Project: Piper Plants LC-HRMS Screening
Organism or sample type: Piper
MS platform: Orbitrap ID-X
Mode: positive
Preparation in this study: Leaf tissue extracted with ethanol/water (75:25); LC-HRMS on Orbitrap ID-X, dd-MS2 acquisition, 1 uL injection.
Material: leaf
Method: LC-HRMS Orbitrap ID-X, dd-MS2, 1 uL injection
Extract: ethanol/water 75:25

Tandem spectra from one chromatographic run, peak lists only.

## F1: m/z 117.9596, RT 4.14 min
95.049|2.1
76.933|2.5
59.073|62.9
58.065|100.0

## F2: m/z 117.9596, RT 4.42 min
76.933|2.8
59.073|64.9
58.065|100.0

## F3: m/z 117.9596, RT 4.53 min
76.933|2.9
59.073|64.4
58.065|100.0

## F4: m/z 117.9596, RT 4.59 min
76.933|3.3
59.073|65.5
58.065|100.0

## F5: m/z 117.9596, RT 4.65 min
76.933|3.1
59.073|65.3
58.065|100.0

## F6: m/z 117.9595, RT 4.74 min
76.933|3.2
59.073|63.5
58.065|100.0

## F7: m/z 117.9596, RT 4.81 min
76.933|2.7
59.073|62.8
58.065|100.0

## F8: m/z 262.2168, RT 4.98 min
262.219|49.7
205.160|9.0
187.150|14.5
147.118|100.0
145.102|17.6
136.113|6.6
119.086|18.2
110.097|8.6
107.086|8.3
105.070|22.3

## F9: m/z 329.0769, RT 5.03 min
301.084|26.0
283.073|100.0
265.060|13.9
256.062|6.8
255.078|36.6
237.088|5.9
237.068|74.0
164.035|24.5
138.056|55.6

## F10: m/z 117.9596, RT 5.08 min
76.933|2.7
59.073|61.2
58.065|100.0

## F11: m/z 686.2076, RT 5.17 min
358.128|12.7
341.101|100.0
340.117|32.0
323.091|62.5
313.107|25.6
309.076|22.8
281.081|20.8
263.070|17.5
167.070|17.2
105.033|14.5

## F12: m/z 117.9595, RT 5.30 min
76.933|2.6
59.073|63.2
58.065|100.0

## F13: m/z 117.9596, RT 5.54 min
76.933|2.6
59.073|64.0
58.065|100.0

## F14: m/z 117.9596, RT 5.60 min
76.933|2.9
59.073|62.1
58.065|100.0

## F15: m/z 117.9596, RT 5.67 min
76.933|2.8
59.073|64.5
58.065|100.0

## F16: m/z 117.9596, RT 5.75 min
76.933|2.7
59.073|62.6
58.065|100.0

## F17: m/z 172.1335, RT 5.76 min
148.977|7.3
130.966|33.6
125.961|11.6
107.950|83.1
90.948|14.7
89.940|54.9
72.937|30.7
71.929|100.0
67.054|12.7
55.054|4.2

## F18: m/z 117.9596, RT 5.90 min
76.933|2.5
59.073|62.2
58.065|100.0

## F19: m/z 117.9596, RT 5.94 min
76.933|2.6
59.073|61.3
58.065|100.0

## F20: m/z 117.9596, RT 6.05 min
76.933|3.0
59.073|65.3
58.065|100.0

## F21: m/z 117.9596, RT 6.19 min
76.933|2.6
59.073|62.3
58.065|100.0

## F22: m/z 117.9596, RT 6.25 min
76.933|2.6
59.073|62.8
58.065|100.0

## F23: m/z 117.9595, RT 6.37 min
76.933|2.1
59.073|62.8
58.065|100.0

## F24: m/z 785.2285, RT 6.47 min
441.115|15.2
351.086|14.6
339.086|13.4
281.973|12.2
207.066|100.0
184.073|35.6
175.039|26.8
94.034|5.5

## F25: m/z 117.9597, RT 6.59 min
76.933|2.3
59.073|63.2
58.065|100.0

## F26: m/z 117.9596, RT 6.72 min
76.933|2.5
59.073|62.1
58.065|100.0

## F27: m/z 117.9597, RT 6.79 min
59.073|62.3
58.065|100.0

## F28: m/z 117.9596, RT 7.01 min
76.933|2.2
59.073|63.9
58.065|100.0

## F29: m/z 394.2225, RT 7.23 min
193.087|100.0
178.101|10.2
178.064|4.2
177.093|10.5
165.092|39.9
162.069|21.8
153.056|54.9
151.076|13.7
125.060|4.8
121.065|5.9

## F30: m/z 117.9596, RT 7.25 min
76.933|2.2
59.073|61.3
58.065|100.0

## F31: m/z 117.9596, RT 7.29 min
59.073|61.3
58.065|100.0

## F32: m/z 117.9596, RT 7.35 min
76.933|2.3
59.073|64.2
58.065|100.0

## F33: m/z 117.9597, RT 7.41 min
76.933|2.3
59.073|64.9
58.065|100.0

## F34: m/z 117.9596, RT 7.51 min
76.933|2.2
59.073|63.6
58.065|100.0

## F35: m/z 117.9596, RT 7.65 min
76.933|2.3
59.073|62.6
58.065|100.0

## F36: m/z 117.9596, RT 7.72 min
76.933|2.3
59.073|62.5
58.065|100.0

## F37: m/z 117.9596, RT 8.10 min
76.933|2.4
59.073|62.2
58.065|100.0

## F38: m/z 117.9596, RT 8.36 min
76.933|2.6
59.073|64.1
58.065|100.0

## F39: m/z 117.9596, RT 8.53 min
95.049|2.8
76.933|2.2
59.073|60.8
58.065|100.0

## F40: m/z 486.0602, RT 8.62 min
309.978|7.6
276.980|7.0
264.980|6.3
237.993|12.3
222.969|16.9
219.982|6.2
163.075|100.0
135.044|14.9
133.065|11.7
105.070|7.8

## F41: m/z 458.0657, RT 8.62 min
281.983|13.3
240.980|5.5
237.993|11.2
236.985|5.3
222.969|40.0
219.982|7.3
163.075|100.0
135.044|17.4
133.065|13.9
105.070|8.0

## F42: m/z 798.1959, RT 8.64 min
458.068|20.8
440.057|16.7
400.063|24.9
382.050|10.1
281.983|43.8
277.988|13.4
263.971|7.4
222.970|13.2
163.075|100.0
135.044|8.5

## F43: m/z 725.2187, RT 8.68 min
386.100|97.1
385.097|98.3
364.130|100.0
363.127|83.7
326.078|14.7
325.074|25.1
139.041|6.0
121.030|6.8
106.038|8.4
105.035|42.4

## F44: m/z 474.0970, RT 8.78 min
252.980|40.2
224.985|40.1
222.126|11.5
210.969|8.2
208.990|88.0
194.094|67.4
193.086|11.0
191.071|7.4
179.071|100.0
123.044|9.4

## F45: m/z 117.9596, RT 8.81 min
95.049|2.5
76.933|2.3
59.073|62.7
58.065|100.0

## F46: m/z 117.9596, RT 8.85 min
95.049|2.4
76.933|2.3
59.073|61.1
58.065|100.0

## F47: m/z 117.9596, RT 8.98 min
76.933|2.0
59.073|63.0
58.065|100.0

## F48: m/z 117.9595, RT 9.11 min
95.049|2.2
76.933|2.5
59.073|64.3
58.065|100.0

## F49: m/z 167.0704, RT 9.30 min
130.982|26.7
126.972|25.6
116.966|16.1
112.971|7.7
103.956|16.0
98.955|7.7
85.945|26.3
84.959|19.8
67.935|100.0
55.934|17.2

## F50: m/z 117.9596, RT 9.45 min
95.049|2.5
76.933|2.9
59.073|63.2
58.065|100.0

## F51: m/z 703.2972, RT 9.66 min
685.302|56.0
658.279|73.9
657.271|100.0
633.277|10.7
630.245|17.6
629.238|11.1
557.219|19.0
556.211|20.2
497.194|28.0
363.126|9.9

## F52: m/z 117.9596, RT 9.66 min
76.933|2.6
59.073|65.1
58.065|100.0

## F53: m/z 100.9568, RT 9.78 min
60.044|47.4
59.060|100.0
58.029|13.2
55.054|9.0

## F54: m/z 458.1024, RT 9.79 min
294.019|7.8
268.003|7.3
266.024|12.6
265.016|29.5
248.014|6.1
241.016|4.9
238.964|7.5
237.021|36.5
223.005|18.8
221.026|100.0

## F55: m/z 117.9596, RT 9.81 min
95.049|3.4
76.933|2.2
59.073|60.9
58.065|100.0

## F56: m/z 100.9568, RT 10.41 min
60.044|26.5
59.060|100.0
58.029|7.1
55.054|8.7

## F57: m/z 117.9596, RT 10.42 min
95.049|2.6
76.933|2.5
59.073|63.2
58.065|100.0

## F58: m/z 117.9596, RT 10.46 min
95.049|4.6
76.933|2.6
59.073|59.8
58.065|100.0

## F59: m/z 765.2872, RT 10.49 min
531.163|2.3
394.139|62.2
379.115|100.0
244.107|6.6
229.083|11.2

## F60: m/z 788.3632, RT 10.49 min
287.093|11.6
285.077|49.8
219.102|10.1
201.091|7.5
190.099|29.7
184.073|51.5
183.065|100.0
181.050|19.2
155.070|7.5
135.044|7.4

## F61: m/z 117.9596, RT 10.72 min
95.050|5.9
76.933|3.2
59.073|62.2
58.065|100.0

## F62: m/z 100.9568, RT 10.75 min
83.912|3.8
60.044|32.2
59.060|100.0
58.029|6.2

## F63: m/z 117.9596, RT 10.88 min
95.049|2.5
59.073|63.3
58.065|100.0

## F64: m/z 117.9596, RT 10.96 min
95.049|2.5
76.933|2.7
59.073|62.7
58.065|100.0

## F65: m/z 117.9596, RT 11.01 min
95.049|3.4
76.933|3.2
59.073|59.1
58.065|100.0

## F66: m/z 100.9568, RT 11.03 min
60.044|35.3
59.060|100.0
58.029|4.3

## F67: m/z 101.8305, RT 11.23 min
76.515|5.6
76.031|6.8
68.519|5.2
67.510|24.2
62.701|6.0
58.504|19.1
56.965|100.0
55.630|6.1

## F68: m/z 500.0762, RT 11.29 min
339.123|17.0
313.108|17.8
219.102|100.0
206.094|41.5
204.078|65.5
192.078|22.2
191.070|72.7
187.076|21.7
149.060|36.9
135.044|36.4

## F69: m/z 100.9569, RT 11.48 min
60.044|27.8
59.060|100.0
58.029|5.1

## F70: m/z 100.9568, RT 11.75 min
60.044|30.4
59.060|100.0
58.029|5.1
55.054|2.7

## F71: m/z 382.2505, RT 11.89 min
349.216|100.0
321.185|16.9
307.169|12.9
269.155|21.4
229.124|8.8
166.906|5.6
164.083|10.3

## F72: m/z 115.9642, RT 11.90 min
95.050|6.9
76.933|3.0
59.073|62.5
58.065|100.0

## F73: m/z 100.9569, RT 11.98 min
60.045|28.5
59.061|100.0
59.032|4.4
58.029|4.9

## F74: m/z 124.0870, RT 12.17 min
124.088|100.0
96.045|7.3
83.061|26.8
82.065|5.3

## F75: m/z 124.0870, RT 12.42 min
124.088|100.0
96.045|8.2
83.061|28.8
80.050|8.2
64.927|5.2

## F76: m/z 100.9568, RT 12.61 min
60.045|25.1
59.061|100.0
58.029|5.6

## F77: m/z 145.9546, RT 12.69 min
121.967|3.5
104.960|4.5
103.956|6.4
100.076|36.9
82.065|33.8
73.028|3.5
63.928|16.3
62.929|100.0
59.930|3.1
56.050|4.3

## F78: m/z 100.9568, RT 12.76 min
60.044|20.2
59.060|100.0
58.029|3.6

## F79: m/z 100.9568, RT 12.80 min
60.044|23.6
59.060|100.0
58.029|2.5

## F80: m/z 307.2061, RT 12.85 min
213.165|12.4
201.165|11.7
200.157|12.1
185.133|18.7
159.118|6.0
157.102|19.4
143.086|6.5
121.102|7.6
119.085|6.5
107.050|100.0

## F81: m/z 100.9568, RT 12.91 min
60.044|19.4
59.060|100.0
58.029|4.6

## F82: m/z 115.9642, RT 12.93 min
95.049|2.5
76.933|3.0
59.073|60.8
58.065|100.0

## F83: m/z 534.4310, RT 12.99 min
534.431|100.0
414.375|19.8
161.133|6.9
159.116|10.0
145.101|7.6
143.962|5.0
121.065|14.0

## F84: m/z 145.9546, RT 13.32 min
121.966|2.1
118.087|2.9
104.960|4.1
103.956|6.3
100.076|24.0
82.065|25.3
63.928|14.9
62.929|100.0
59.930|4.3
56.050|2.9

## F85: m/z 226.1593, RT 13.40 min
226.159|13.8
139.988|17.5
117.980|99.2
116.972|71.9
115.964|27.7
114.956|32.3
99.969|79.2
98.961|100.0
84.946|12.7
75.945|16.1

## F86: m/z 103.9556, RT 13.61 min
62.929|100.0
60.958|11.5
60.081|49.9
58.065|34.0

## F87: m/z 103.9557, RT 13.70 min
62.929|100.0
60.957|9.1
60.081|51.5
58.065|35.6

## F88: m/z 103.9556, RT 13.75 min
62.929|100.0
60.958|8.3
60.081|47.5
58.065|45.4

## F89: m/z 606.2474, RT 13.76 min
606.248|11.8
563.227|6.3
547.235|100.0
546.227|8.9
533.219|14.6
505.226|7.3
475.212|10.3
474.207|11.2
473.198|57.5
441.168|7.1

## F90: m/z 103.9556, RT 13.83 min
62.929|100.0
60.081|44.9
58.065|42.8

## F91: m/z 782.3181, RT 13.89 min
735.263|3.6
722.296|15.3
695.310|3.6
633.269|9.3
601.244|15.0
573.249|100.0
545.247|5.1
487.212|10.4
473.197|4.1
184.073|11.6

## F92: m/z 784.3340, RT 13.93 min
635.285|13.6
603.258|9.4
575.265|100.0
547.244|4.0
529.224|6.7
515.207|3.4
501.223|3.5
487.211|5.3
412.165|3.4
184.073|47.8

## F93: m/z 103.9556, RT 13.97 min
62.929|100.0
60.958|7.7
60.081|45.0
58.065|38.4

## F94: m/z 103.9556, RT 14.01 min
72.897|5.7
62.929|100.0
60.081|50.8
58.065|40.8

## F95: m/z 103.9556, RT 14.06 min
62.929|100.0
60.081|37.0
58.065|29.1

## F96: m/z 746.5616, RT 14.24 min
177.116|6.3
133.089|45.8
131.072|2.9
89.061|100.0
89.054|14.2
87.046|12.9

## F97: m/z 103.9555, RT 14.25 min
62.929|100.0
60.081|38.2
58.065|25.0

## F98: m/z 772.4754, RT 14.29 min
613.446|6.6
337.273|14.2
320.222|10.2
295.190|6.5
277.180|100.0
249.185|24.9
231.174|26.3
203.179|13.3
137.059|53.1
111.044|6.9

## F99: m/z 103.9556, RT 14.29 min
62.929|100.0
60.081|46.5
58.065|32.2

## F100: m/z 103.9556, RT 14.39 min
66.058|4.8
62.929|100.0
60.081|43.9
58.065|37.2
